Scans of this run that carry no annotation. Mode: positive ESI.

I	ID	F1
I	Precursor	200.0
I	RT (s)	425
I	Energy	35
ProductMz	height
158.8	100
171.9	3
182.0	10

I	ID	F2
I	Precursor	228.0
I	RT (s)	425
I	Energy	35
ProductMz	height
182.1	7
186.8	100
192.0	2
200.2	5
210.0	8

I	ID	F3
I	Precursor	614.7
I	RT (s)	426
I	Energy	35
ProductMz	height
307.6	37
333.3	55
357.4	45
462.1	19
534.9	45
538.9	100
568.9	86
576.8	47
599.0	26

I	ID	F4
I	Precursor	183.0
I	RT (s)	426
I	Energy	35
ProductMz	height
141.8	100
165.1	4

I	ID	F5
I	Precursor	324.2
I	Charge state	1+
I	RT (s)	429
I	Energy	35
ProductMz	height
212.0	3
268.1	100

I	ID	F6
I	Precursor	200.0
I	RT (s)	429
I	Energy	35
ProductMz	height
157.9	3
158.8	100
171.9	5
182.0	8

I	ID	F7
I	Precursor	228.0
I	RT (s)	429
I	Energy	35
ProductMz	height
164.1	2
182.1	8
185.8	6
186.8	100
191.0	2
200.0	4
204.8	2
210.0	11

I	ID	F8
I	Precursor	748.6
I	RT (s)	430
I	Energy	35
ProductMz	height
707.7	31
727.2	100
729.8	31
738.5	69

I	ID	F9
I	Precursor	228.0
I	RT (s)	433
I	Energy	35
ProductMz	height
182.0	9
186.8	100
199.9	6
209.9	12

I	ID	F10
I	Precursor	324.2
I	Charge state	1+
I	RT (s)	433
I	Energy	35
ProductMz	height
212.0	2
268.1	34
269.2	100
307.1	3

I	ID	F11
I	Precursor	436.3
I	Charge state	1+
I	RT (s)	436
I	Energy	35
ProductMz	height
148.9	4
260.5	4
389.4	3
390.5	18
391.1	100
394.8	2
417.8	3
423.8	2

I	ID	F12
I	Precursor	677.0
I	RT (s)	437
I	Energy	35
ProductMz	height
403.2	67
617.6	100
632.6	70
648.1	80
656.1	69
658.6	48
659.8	23
667.9	96

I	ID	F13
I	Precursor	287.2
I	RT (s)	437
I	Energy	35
ProductMz	height
109.1	11
111.2	8
135.2	9
159.1	9
161.2	12
163.0	10
187.1	9
189.1	20
199.0	37
216.6	13
225.1	31
227.1	16
231.3	14
241.1	10
242.2	23
244.2	13
245.3	16
246.0	39
252.4	16
259.0	14
269.2	100
270.0	14

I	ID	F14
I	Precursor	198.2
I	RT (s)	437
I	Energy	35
ProductMz	height
66.9	14
68.9	41
71.9	15
78.9	21
80.9	42
82.9	100
85.9	22
93.0	27
94.9	40
96.9	74
100.0	25
107.0	52
110.9	28
114.0	27
120.9	44
125.0	20
128.0	28
152.1	31
156.1	21
156.9	21
170.1	33
180.1	46

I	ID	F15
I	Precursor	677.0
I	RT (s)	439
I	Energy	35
ProductMz	height
591.6	16
630.3	27
631.2	100
645.0	22
646.2	77
656.9	56
676.7	70

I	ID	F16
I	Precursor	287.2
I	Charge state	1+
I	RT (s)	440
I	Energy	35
ProductMz	height
124.9	12
177.1	11
191.1	6
199.1	28
200.0	7
213.0	8
223.1	14
224.9	33
226.9	10
241.1	29
242.1	25
243.3	11
244.1	9
245.0	17
245.9	40
246.8	7
259.0	12
269.2	100
271.2	8
275.1	22
278.0	11
287.0	9

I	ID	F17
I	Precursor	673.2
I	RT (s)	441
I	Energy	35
ProductMz	height
556.8	15
578.7	36
620.7	56
626.7	100
629.7	23
644.4	62
654.7	15

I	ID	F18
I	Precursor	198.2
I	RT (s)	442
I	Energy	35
ProductMz	height
66.8	13
68.8	45
71.9	14
78.9	19
80.9	39
82.9	100
85.9	21
92.9	35
94.8	36
96.9	88
99.9	29
106.9	44
108.9	12
111.0	34
114.0	36
121.0	58
124.9	18
128.0	22
152.0	21
156.8	19
170.0	37
180.0	49

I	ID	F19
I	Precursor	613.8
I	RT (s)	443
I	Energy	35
ProductMz	height
176.8	34
307.8	71
358.9	37
464.0	55
492.1	46
541.1	35
558.8	89
563.8	34
577.5	28
589.8	100
596.5	78
605.4	32

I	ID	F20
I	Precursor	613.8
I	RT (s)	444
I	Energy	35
ProductMz	height
356.1	19
380.2	58
464.1	24
538.3	17
539.9	17
563.7	78
567.7	100
569.3	26
571.6	13
580.0	38
584.1	64
605.3	14
614.0	10

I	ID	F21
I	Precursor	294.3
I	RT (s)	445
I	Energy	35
ProductMz	height
173.0	3
230.7	3
249.1	100
252.2	3
252.9	3
253.9	3
276.1	13

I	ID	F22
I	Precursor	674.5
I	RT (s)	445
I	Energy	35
ProductMz	height
466.3	100
519.4	58
660.0	61

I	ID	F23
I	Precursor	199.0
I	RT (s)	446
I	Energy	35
ProductMz	height
68.8	48
70.9	18
71.8	25
78.9	19
80.9	43
82.9	91
85.8	19
93.0	29
95.0	39
96.0	25
96.9	100
99.9	37
106.9	67
111.0	67
114.0	25
121.0	45
122.0	19
128.0	26
152.8	45
157.9	36
163.1	59
180.9	90

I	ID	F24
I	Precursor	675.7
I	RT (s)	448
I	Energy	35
ProductMz	height
581.6	29
596.7	100
618.0	83
630.8	66
638.1	38
658.2	37

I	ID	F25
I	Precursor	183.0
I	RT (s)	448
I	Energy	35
ProductMz	height
104.9	2
141.8	100
164.9	3

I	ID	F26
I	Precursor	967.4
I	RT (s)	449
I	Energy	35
ProductMz	height
949.5	21
967.4	100

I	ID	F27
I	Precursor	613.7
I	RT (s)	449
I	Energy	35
ProductMz	height
311.4	30
470.9	34
549.3	20
553.6	12
554.6	38
557.6	70
584.0	56
589.8	18
592.7	100
595.7	51

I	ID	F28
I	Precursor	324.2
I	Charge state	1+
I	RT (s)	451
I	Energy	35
ProductMz	height
212.1	3
268.1	100

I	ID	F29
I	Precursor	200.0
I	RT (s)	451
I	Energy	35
ProductMz	height
158.8	100
172.0	5
176.6	3
182.0	11

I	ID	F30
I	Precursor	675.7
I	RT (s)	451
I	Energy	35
ProductMz	height
596.0	45
628.9	14
629.7	100
631.2	43
639.8	47
667.8	60

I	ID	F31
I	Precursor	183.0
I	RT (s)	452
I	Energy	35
ProductMz	height
104.9	2
141.8	100
159.6	2

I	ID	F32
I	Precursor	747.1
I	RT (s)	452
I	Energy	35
ProductMz	height
619.7	45
673.9	64
692.6	66
701.1	68
707.1	100

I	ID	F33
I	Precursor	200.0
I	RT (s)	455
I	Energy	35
ProductMz	height
153.9	2
158.9	100
172.0	5
181.9	7

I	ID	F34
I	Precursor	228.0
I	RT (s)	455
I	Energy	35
ProductMz	height
83.9	3
154.0	3
182.1	10
185.5	3
186.8	100
192.1	2
200.1	6
210.1	15

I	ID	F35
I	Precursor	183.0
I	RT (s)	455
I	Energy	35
ProductMz	height
105.0	2
141.8	100
165.0	4

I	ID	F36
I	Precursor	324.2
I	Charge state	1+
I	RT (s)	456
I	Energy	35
ProductMz	height
213.1	3
268.2	35
269.2	100
284.0	2
307.2	5

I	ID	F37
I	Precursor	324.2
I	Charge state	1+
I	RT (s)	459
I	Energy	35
ProductMz	height
212.1	3
268.1	100

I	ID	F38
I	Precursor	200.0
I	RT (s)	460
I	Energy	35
ProductMz	height
154.0	2
158.8	100
164.1	2
172.0	6
176.7	2
182.0	10

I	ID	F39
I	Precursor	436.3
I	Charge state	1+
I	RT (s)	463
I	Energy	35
ProductMz	height
391.0	100
417.6	3

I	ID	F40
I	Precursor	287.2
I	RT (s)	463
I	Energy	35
ProductMz	height
105.1	5
110.8	7
124.9	21
159.1	9
161.0	8
175.2	6
191.0	5
198.9	22
206.6	4
213.1	9
217.1	6
223.2	13
225.0	9
227.2	5
241.1	12
241.9	20
243.9	5
245.1	19
245.9	25
259.0	13
269.1	100
271.3	9

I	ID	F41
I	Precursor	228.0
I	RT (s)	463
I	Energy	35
ProductMz	height
171.9	2
182.0	12
186.3	14
186.9	100
192.1	2
200.0	6
209.1	2
210.0	13

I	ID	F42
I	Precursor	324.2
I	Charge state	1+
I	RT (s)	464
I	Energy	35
ProductMz	height
268.1	33
269.1	100
306.8	2

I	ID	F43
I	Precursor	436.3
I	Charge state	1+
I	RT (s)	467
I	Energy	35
ProductMz	height
391.0	100
395.0	3
418.2	2
418.9	3

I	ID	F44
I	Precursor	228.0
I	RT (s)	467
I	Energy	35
ProductMz	height
84.0	4
182.0	9
184.0	2
186.8	100
200.1	6
209.1	2
210.1	16

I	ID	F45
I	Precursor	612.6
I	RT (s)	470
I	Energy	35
ProductMz	height
279.1	32
336.1	100
355.2	18
547.9	32
554.6	23
566.5	62
574.8	48
578.4	60
588.4	86
595.2	44
612.7	27

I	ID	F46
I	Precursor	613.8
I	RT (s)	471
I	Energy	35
ProductMz	height
305.4	28
357.2	18
455.6	55
484.4	23
555.9	65
595.8	100

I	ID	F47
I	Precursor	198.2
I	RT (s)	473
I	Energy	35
ProductMz	height
66.8	17
68.9	42
70.9	21
71.8	17
79.0	20
80.9	58
82.8	100
85.9	20
92.9	42
94.8	47
96.9	97
100.0	37
106.9	69
110.9	39
113.9	26
121.0	64
124.9	24
127.9	25
152.0	32
156.8	21
170.1	37
180.0	43

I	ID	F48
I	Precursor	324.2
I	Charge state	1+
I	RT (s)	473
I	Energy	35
ProductMz	height
212.0	2
213.1	4
268.2	38
269.2	100
307.1	3

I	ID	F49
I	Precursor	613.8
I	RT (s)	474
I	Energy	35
ProductMz	height
243.1	40
417.6	15
464.1	27
466.2	44
562.0	100
568.3	40
572.8	41
574.0	40
595.3	87
604.7	81

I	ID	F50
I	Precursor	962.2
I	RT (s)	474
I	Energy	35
ProductMz	height
791.9	77
897.9	48
944.9	100

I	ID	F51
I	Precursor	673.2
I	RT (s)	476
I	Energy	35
ProductMz	height
627.1	82
635.5	48
649.5	35
655.0	100
656.1	77

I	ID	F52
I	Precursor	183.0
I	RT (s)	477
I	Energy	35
ProductMz	height
141.8	100
164.9	3

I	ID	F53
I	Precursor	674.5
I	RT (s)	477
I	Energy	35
ProductMz	height
636.2	29
647.8	100
661.6	26

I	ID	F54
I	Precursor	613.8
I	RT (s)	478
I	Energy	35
ProductMz	height
357.0	56
360.3	38
587.0	100
593.9	61
613.9	69

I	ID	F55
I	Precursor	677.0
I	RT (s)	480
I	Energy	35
ProductMz	height
336.3	12
600.7	35
633.6	15
649.7	79
658.9	86
661.9	100
677.4	18

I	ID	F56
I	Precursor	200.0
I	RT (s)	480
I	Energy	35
ProductMz	height
158.9	100
172.0	4
182.0	10

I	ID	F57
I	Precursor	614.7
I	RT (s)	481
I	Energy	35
ProductMz	height
240.9	67
533.1	100
560.6	90
573.7	58
587.7	29
588.7	70
596.8	41
614.8	24

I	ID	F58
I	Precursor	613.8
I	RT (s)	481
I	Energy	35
ProductMz	height
353.2	20
415.1	35
470.0	29
521.3	100
524.6	24
568.0	78
568.6	32
590.8	47
595.6	24
596.3	29
605.4	17

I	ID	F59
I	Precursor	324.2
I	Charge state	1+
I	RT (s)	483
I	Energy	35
ProductMz	height
212.1	3
268.1	100

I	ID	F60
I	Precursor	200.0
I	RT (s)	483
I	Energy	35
ProductMz	height
82.9	2
97.8	2
158.9	100
172.1	6
176.9	2
182.0	12

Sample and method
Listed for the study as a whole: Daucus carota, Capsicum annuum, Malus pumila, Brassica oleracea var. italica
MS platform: LTQ-FT (Thermo Fisher Scientific)
Run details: organism: Allium cepa; isolate: KDRI2022_SE62_KP012; tissue: peeled bulb
Study: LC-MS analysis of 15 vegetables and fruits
